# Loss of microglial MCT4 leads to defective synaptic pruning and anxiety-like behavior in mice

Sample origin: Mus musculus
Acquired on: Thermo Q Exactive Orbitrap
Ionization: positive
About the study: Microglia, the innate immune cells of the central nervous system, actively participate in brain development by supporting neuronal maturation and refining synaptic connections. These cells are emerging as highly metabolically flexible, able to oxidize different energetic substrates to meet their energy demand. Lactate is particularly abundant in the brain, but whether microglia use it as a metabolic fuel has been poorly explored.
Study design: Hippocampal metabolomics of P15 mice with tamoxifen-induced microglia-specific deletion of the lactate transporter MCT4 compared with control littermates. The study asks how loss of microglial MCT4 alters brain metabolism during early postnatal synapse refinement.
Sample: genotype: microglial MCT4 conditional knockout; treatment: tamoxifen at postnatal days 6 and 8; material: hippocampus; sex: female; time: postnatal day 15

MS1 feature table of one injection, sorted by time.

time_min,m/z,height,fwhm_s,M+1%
1.81,190.159,3.9e4,2,-
1.81,106.046,3.4e4,2,-
1.81,158.992,3.1e4,1,-
1.81,105.045,2.9e4,6,-
1.82,213.142,5.4e5,4,9
1.82,109.101,1.2e5,2,-
1.82,85.067,9.8e4,2,-
1.82,217.191,8.8e4,1,-
1.82,132.035,7.8e4,1,-
1.82,162.575,7.2e4,4,-
1.82,124.957,6.3e4,7,-
1.82,223.181,5.9e4,6,-
1.82,468.308,5.2e4,6,-
1.82,568.340,5.2e4,3,-
1.82,173.117,4.8e4,2,-
1.82,439.302,3.7e4,7,-
1.82,70.048,3.4e4,2,-
1.82,142.123,3.1e4,7,-
1.82,129.536,7.7e4,8,-
1.83,411.264,4.8e4,4,-
1.83,115.077,8.4e4,6,-
1.84,391.285,3.2e4,4,-
1.84,88.509,1.9e5,3,-
1.84,116.107,1.6e5,8,-
1.84,90.507,1.0e5,2,-
1.84,84.507,7.2e4,5,-
1.84,126.022,4.6e4,4,-
1.84,84.619,3.4e4,2,-
1.84,165.091,2.8e4,4,-
1.85,432.764,1.3e5,6,-
1.85,194.118,1.3e5,3,-
1.85,131.035,1.2e5,10,-
1.85,407.249,7.1e4,3,-
1.85,116.053,4.0e4,7,-
1.85,229.142,2.7e4,3,-
1.85,149.988,2.7e4,2,-
1.85,86.042,2.4e4,3,-
1.85,390.206,3.4e5,1,31
1.85,400.342,2.6e5,3,25
1.85,205.017,2.0e5,7,-
1.85,296.147,8.3e4,3,-
1.85,207.018,6.5e4,8,-
1.85,414.254,5.3e4,5,-
1.85,401.748,4.7e4,5,-
1.85,318.301,4.3e4,2,-
1.85,230.248,4.1e4,7,-
1.85,139.999,3.7e4,4,-
1.85,208.016,3.2e4,4,-
1.85,202.126,2.6e4,2,-
1.85,224.989,2.4e4,3,-
1.86,524.371,3.6e5,3,33
1.86,494.324,3.3e5,2,30
1.86,496.340,3.1e5,7,28
1.86,399.770,2.1e5,3,45
1.86,404.222,1.8e5,2,-
1.86,438.298,1.8e5,3,-
1.86,190.071,1.5e5,1,-
1.86,754.537,1.5e5,4,-
1.86,392.259,1.1e5,2,63
1.86,415.262,9.8e4,5,-
1.86,216.142,8.8e4,3,-
1.86,310.162,8.7e4,3,28
1.86,274.625,8.5e4,2,-
1.86,104.107,8.3e4,2,-
1.86,832.583,7.6e4,2,63
1.86,520.340,6.6e4,2,-
1.86,385.754,6.6e4,5,-
1.86,186.149,5.9e4,1,-
1.86,394.744,5.8e4,4,-
1.86,300.290,5.6e4,2,-
1.86,444.764,4.5e4,5,-
1.86,424.778,4.5e4,1,-
1.86,187.127,3.2e4,4,-
1.86,119.086,2.3e4,3,-
1.86,297.243,2.3e4,5,-
1.87,464.314,1.5e5,3,35
1.87,97.076,1.4e5,6,-
1.87,420.764,1.3e5,3,36
1.87,410.762,7.9e4,3,-
1.87,290.610,7.2e4,3,-
1.87,89.008,5.8e4,3,-
1.87,397.325,3.8e4,5,-
1.87,768.551,3.4e4,3,-
1.87,132.056,3.3e4,3,-
1.87,128.107,3.2e4,3,-
1.87,768.589,2.4e4,6,-
1.87,295.227,2.3e4,6,-
1.87,101.071,4.8e5,10,-
1.87,186.131,3.3e5,3,10
1.87,418.748,3.0e5,3,47
1.87,526.293,2.9e5,4,33
1.87,393.740,2.8e5,5,64
1.87,81.045,2.3e5,9,-
1.87,299.633,2.1e5,2,25
1.87,522.356,1.5e5,5,34
1.87,95.060,1.4e5,7,-
1.87,406.747,1.3e5,6,-
1.87,804.552,1.1e5,3,75
1.87,566.322,1.1e5,2,-
1.87,401.246,1.1e5,4,-
1.87,302.305,1.0e5,2,-
1.87,102.066,9.4e4,7,-
1.87,274.274,9.0e4,3,-
1.87,431.755,9.0e4,5,64
1.87,570.283,8.7e4,4,45
1.87,84.619,8.2e4,3,-
1.87,428.269,7.6e4,6,49
1.87,780.552,7.3e4,3,49
1.87,155.143,6.9e4,3,-
1.87,480.309,6.7e4,3,-
1.87,406.759,6.7e4,3,-
1.87,756.551,6.2e4,2,-
1.87,81.393,5.9e4,3,-
1.87,433.768,5.9e4,2,-
1.87,163.991,5.9e4,7,-
1.87,478.330,5.1e4,3,-
1.87,708.545,5.0e4,2,-
1.87,728.521,5.0e4,2,-
1.87,860.510,4.6e4,4,-
1.87,740.524,4.2e4,1,-
1.87,516.306,4.1e4,2,-
1.87,389.728,3.9e4,4,-
1.87,767.542,3.7e4,3,-
1.87,813.616,3.6e4,8,-
1.87,788.046,3.4e4,6,-
1.87,807.572,3.3e4,3,-
1.87,133.033,3.0e4,5,-
1.87,783.070,2.8e4,5,-
1.87,747.609,2.8e4,8,-
1.87,135.117,2.3e4,2,-
1.88,257.222,4.3e5,1,-
1.88,141.103,6.2e4,3,-
1.88,454.293,6.1e4,4,-
1.88,796.584,4.6e4,4,-
1.88,291.647,4.6e4,2,-
1.88,420.283,3.4e4,3,-
1.89,330.228,4.3e4,6,-
1.89,787.545,4.0e4,4,-
1.89,410.733,1.5e4,4,-
1.89,221.994,1.4e4,3,-
1.90,786.602,5.0e5,8,49
1.90,706.539,5.0e5,6,43
1.90,808.586,4.7e5,8,44
1.90,205.060,3.2e5,1,-
1.90,84.508,2.7e5,3,-
1.90,729.591,2.7e5,8,46
1.90,127.016,2.4e5,1,-
1.90,834.602,2.2e5,6,49
1.90,788.615,2.1e5,1,33
1.90,502.293,1.9e5,2,22
1.90,748.528,1.5e5,2,34
1.90,724.528,1.1e5,6,59
1.90,731.606,1.0e5,5,55
1.90,81.393,8.8e4,6,-
1.90,433.266,8.1e4,2,-
1.90,86.951,7.8e4,2,-
1.90,372.244,7.7e4,1,-
1.90,184.074,7.7e4,1,-
1.90,755.540,7.3e4,4,-
1.90,774.544,7.3e4,9,65
1.90,253.144,7.2e4,2,-
1.90,111.522,6.9e4,2,-
1.90,750.544,6.4e4,6,48
1.90,610.336,6.4e4,8,30
1.90,746.606,5.9e4,6,-
1.90,766.539,5.6e4,9,-
1.90,757.560,5.6e4,2,-
1.90,356.294,5.5e4,2,-
1.90,415.763,5.3e4,4,-
1.90,398.762,4.9e4,4,-
1.90,703.576,4.8e4,1,-
1.90,401.727,4.5e4,5,-
1.90,838.631,4.1e4,5,-
1.90,530.324,4.0e4,4,-
1.90,788.548,3.7e4,3,-
1.90,746.570,3.7e4,6,-
1.90,414.756,3.7e4,3,-
1.90,81.505,3.6e4,7,-
1.90,87.062,3.3e4,5,-
1.90,90.065,3.3e4,3,-
1.90,771.576,3.0e4,6,63
1.90,830.568,2.9e4,5,-
1.90,84.284,2.8e4,5,-
1.90,84.731,2.7e4,7,-
1.90,179.064,2.5e4,2,-
1.90,799.039,2.5e4,3,105
1.90,836.544,2.5e4,4,-
1.90,149.024,2.4e4,4,-
1.90,258.279,2.4e4,3,-
1.90,87.399,2.3e4,6,-
1.90,580.361,2.2e4,4,-
1.90,787.041,1.9e4,1,-
1.90,880.512,1.8e4,3,-
1.90,81.617,1.7e4,1,-
1.90,806.566,4.1e4,2,-
1.90,445.266,2.7e4,3,-
1.90,773.529,2.6e4,4,-
1.90,428.374,2.3e4,4,-
1.91,200.165,4.4e4,1,-
1.92,226.180,1.2e5,1,-
1.92,244.191,9.2e4,1,-
1.92,85.067,6.1e4,5,-
1.92,207.124,5.2e4,1,-
1.92,68.993,4.4e4,2,-
1.92,227.010,1.9e4,3,-
1.92,795.576,1.8e4,3,-
1.92,209.154,1.5e4,4,-
1.92,169.123,1.1e4,5,-
1.92,190.144,1.1e4,5,-
1.92,147.984,9.6e3,5,-
1.93,387.274,2.4e4,1,-
1.93,137.133,6.9e3,5,-
1.93,405.285,1.9e4,2,-
1.93,764.598,1.8e4,7,-
1.93,510.356,1.3e4,4,-
1.93,107.060,1.1e4,3,-
1.94,520.340,1.0e5,2,25
1.94,527.297,6.8e4,3,-
1.94,86.951,6.3e4,2,-
1.94,760.614,4.3e4,3,-
1.94,764.523,4.2e4,9,-
1.94,282.279,3.1e4,7,-
1.94,246.243,2.9e4,1,-
1.94,774.031,2.8e4,3,36
1.94,718.575,2.6e4,7,46
1.94,365.299,2.0e4,4,-
1.94,720.554,1.9e4,4,-
1.94,636.352,1.8e4,4,-
1.94,84.395,1.5e4,5,-
1.94,200.013,1.5e4,1,-
1.94,416.337,1.2e4,3,-
1.94,401.727,1.1e4,3,-
1.94,741.526,1.0e4,5,-
1.94,737.579,1.0e4,3,-
1.94,812.046,9.7e3,4,-
1.95,787.039,1.3e4,3,-
1.96,84.057,3.3e5,2,-
1.96,374.212,8.5e4,2,29
1.96,360.196,4.9e4,2,-
1.96,90.009,1.9e4,3,-
1.96,81.617,1.4e4,3,-
1.96,704.579,1.3e4,3,-
1.96,112.520,1.2e4,2,-
1.96,766.573,7.4e3,4,-
1.96,133.101,7.0e3,2,-
1.96,748.613,5.9e3,3,-
1.97,84.508,1.8e5,3,-
1.97,426.358,6.2e4,3,25
1.97,332.331,3.1e4,3,22
1.97,74.071,1.5e4,2,-
1.97,184.069,1.5e4,3,-
1.97,761.617,1.3e4,3,-
1.97,732.579,1.1e4,3,-
1.97,105.045,1.0e4,2,-
1.97,176.056,9.2e3,3,-
1.97,709.548,8.8e3,3,-
1.97,776.550,7.9e3,4,-
1.97,372.311,1.7e5,5,21
1.97,300.290,9.8e4,6,21
1.97,104.107,5.7e4,2,-
1.97,99.081,3.7e4,2,-
1.97,86.097,1.9e4,2,-
1.97,122.925,1.5e4,3,-
1.97,125.096,1.4e4,2,-
1.97,328.721,1.0e4,2,-
1.97,797.589,9.6e3,3,-
1.97,242.926,9.5e3,3,-
1.97,752.551,8.0e3,12,-
1.97,89.953,7.5e3,3,-
1.98,331.248,3.4e4,2,-
1.98,313.238,7.9e3,2,-
1.98,769.593,6.5e3,3,-
2.00,388.227,4.7e4,2,24
2.00,246.152,2.3e4,2,-
2.00,228.150,1.3e4,2,-
2.00,136.022,7.9e3,2,-
2.00,769.556,3.8e3,2,-
2.00,754.572,3.5e3,8,-
2.01,163.076,7.1e4,2,-
2.01,261.110,5.8e4,2,-
2.01,239.128,2.5e4,2,-
2.01,760.642,2.4e4,3,-
2.01,87.062,1.8e4,7,-
2.01,89.841,9.7e3,6,-
2.01,761.661,8.2e3,6,-
2.01,87.510,5.8e3,3,-
2.01,233.079,5.5e3,10,-
2.01,794.606,5.4e3,6,-
2.01,788.520,5.0e3,4,-
2.01,414.736,4.5e3,5,-
2.01,111.522,4.3e3,3,-
2.01,80.501,3.8e3,3,-
2.01,92.843,3.5e3,7,-
2.01,789.049,3.5e3,6,-
2.01,111.023,3.5e3,3,-
2.01,78.614,3.4e3,7,-
2.01,880.512,3.3e3,8,-
2.01,504.346,3.1e3,3,-
2.01,133.033,2.6e3,4,-
2.01,228.196,6.0e4,2,-
2.02,223.064,3.5e4,2,-
2.02,546.355,3.6e3,5,-
2.02,360.275,3.1e3,3,-
2.02,166.027,2.0e3,3,-
2.04,325.238,8.5e3,4,-
2.04,296.147,3.5e3,2,-
2.04,152.047,3.4e3,9,-
2.04,120.026,2.5e3,8,-
2.04,424.778,2.1e3,8,-
2.05,496.340,1.4e5,4,24
2.05,84.619,4.5e4,5,-
2.05,89.507,3.1e4,2,-
2.05,307.227,2.0e4,3,19
2.05,87.399,9.5e3,6,-
2.05,404.223,9.0e3,3,-
2.05,78.503,6.7e3,5,-
2.05,84.395,5.0e3,4,-
2.05,786.540,4.0e3,5,-
2.05,81.729,3.8e3,5,-
2.05,429.772,3.1e3,5,-
2.05,87.286,2.4e3,7,-
2.05,881.517,1.9e3,5,-
2.05,190.395,1.8e3,4,-
2.06,122.925,1.2e4,4,-
2.06,289.217,7.8e3,2,-
2.06,518.322,3.3e3,3,-
2.06,864.647,2.6e3,3,-
2.06,83.168,1.9e3,13,-
2.07,104.107,4.4e4,3,5
2.07,86.097,3.3e4,2,-
2.07,114.066,2.7e4,6,-
2.07,74.071,1.6e4,4,-
2.07,84.067,4.8e3,4,-
2.07,403.237,2.2e3,7,-
2.07,778.575,2.0e3,6,-
2.07,144.982,3.2e5,4,-
2.07,146.981,1.5e5,6,-
2.07,154.990,1.3e5,3,-
2.07,158.154,1.1e5,2,-
2.07,113.071,2.1e4,2,-
2.07,90.977,1.6e4,7,-
2.07,267.175,1.5e4,2,-
2.07,117.066,1.1e4,2,-
2.07,602.273,6.9e3,4,-
2.07,410.733,2.8e3,6,-
2.07,81.064,2.7e3,5,-
2.07,840.640,2.5e3,9,-
2.07,430.269,2.3e3,6,-
2.07,702.544,2.3e3,4,-
2.08,415.212,1.0e5,3,26
2.08,432.239,3.6e4,3,-
2.08,437.194,6.9e3,2,-
2.08,132.036,4.8e3,4,-
2.08,80.502,3.0e3,6,-
2.08,721.560,2.4e3,8,-
2.08,180.045,2.3e3,9,-
2.09,812.523,1.6e4,10,67
2.09,854.571,1.4e4,11,58
2.09,172.170,1.0e4,2,-
2.09,84.395,3.5e3,3,-
2.09,420.283,3.4e3,6,-
2.09,89.953,2.7e3,3,-
2.09,844.586,1.8e3,2,-
2.10,878.571,4.4e3,13,-
2.10,181.989,2.6e3,3,-
2.10,83.392,2.1e3,12,-
2.11,343.267,5.3e3,3,-
2.11,314.269,2.2e3,4,-
2.11,90.526,2.0e3,5,-
2.12,89.507,2.5e4,5,-
2.12,139.018,7.7e3,5,-
2.12,268.228,4.7e3,2,-
2.12,155.994,3.9e3,4,-
2.12,407.261,3.6e3,6,-
2.12,374.319,2.9e3,3,-
2.12,433.725,2.5e3,7,-
2.13,143.061,3.2e3,12,-
2.13,788.550,2.6e3,4,-
2.13,385.755,1.8e3,5,-
2.13,278.248,4.2e3,3,-
2.14,78.502,2.6e3,4,-
2.14,364.358,2.4e3,6,-
2.14,129.959,2.3e3,15,-
2.14,578.273,1.9e3,4,-
2.16,89.507,1.8e4,5,-
2.17,299.259,7.8e3,3,-
2.17,281.248,5.0e3,5,-
2.17,354.319,3.0e3,7,-
2.17,118.032,2.1e3,10,-
2.17,130.050,1.9e3,5,-
2.18,144.982,6.6e5,6,-
2.18,69.045,1.2e4,3,-
2.18,418.238,3.4e3,5,-
2.18,343.296,2.9e3,6,-
2.18,86.097,2.0e4,4,5
2.18,106.951,7.1e3,4,-
2.18,190.912,4.5e3,4,-
2.18,256.152,3.6e3,13,-
2.18,189.053,3.1e3,6,-
2.18,92.732,2.4e3,7,-
